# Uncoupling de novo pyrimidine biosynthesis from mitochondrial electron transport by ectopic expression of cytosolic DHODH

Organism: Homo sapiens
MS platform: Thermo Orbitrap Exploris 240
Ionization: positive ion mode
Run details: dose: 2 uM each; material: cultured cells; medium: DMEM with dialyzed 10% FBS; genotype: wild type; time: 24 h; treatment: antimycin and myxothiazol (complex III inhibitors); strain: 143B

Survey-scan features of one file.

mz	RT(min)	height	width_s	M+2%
523.359	1.35	2.4e5	21	-
329.154	1.35	2.4e5	20	-
159.065	1.35	2.3e5	7	-
293.175	1.35	2.3e5	15	-
232.136	1.35	2.3e5	7	-
281.102	1.35	2.0e5	18	-
300.217	1.35	2.0e5	10	-
241.180	1.35	1.8e5	14	-
209.190	1.35	1.8e5	17	-
281.175	1.35	1.7e5	17	-
343.133	1.35	1.6e5	19	-
268.126	1.35	1.5e5	21	-
526.293	1.35	1.4e5	16	-
369.079	1.35	1.4e5	7	-
396.246	1.35	9.9e4	11	-
191.179	1.35	9.9e4	5	-
312.253	1.37	4.9e5	14	-
149.023	1.37	4.1e5	19	-
218.121	1.37	3.4e5	7	-
272.131	1.37	3.2e5	7	-
292.227	1.37	3.2e5	18	-
83.776	1.37	2.2e5	5	-
236.113	1.37	2.2e5	8	-
161.041	1.37	2.2e5	6	-
279.232	1.37	2.1e5	15	-
258.206	1.37	2.0e5	9	-
288.253	1.37	1.9e5	20	-
283.190	1.37	1.8e5	12	-
223.169	1.37	1.8e5	15	-
446.275	1.37	1.5e5	15	-
326.233	1.37	1.5e5	14	-
286.201	1.37	1.4e5	13	-
307.238	1.37	1.4e5	13	-
291.253	1.37	1.3e5	20	-
255.195	1.37	1.2e5	15	-
260.132	1.37	1.2e5	7	-
330.227	1.37	1.2e5	6	-
445.233	1.37	1.2e5	16	-
408.105	1.37	1.2e5	8	-
285.170	1.37	1.2e5	11	-
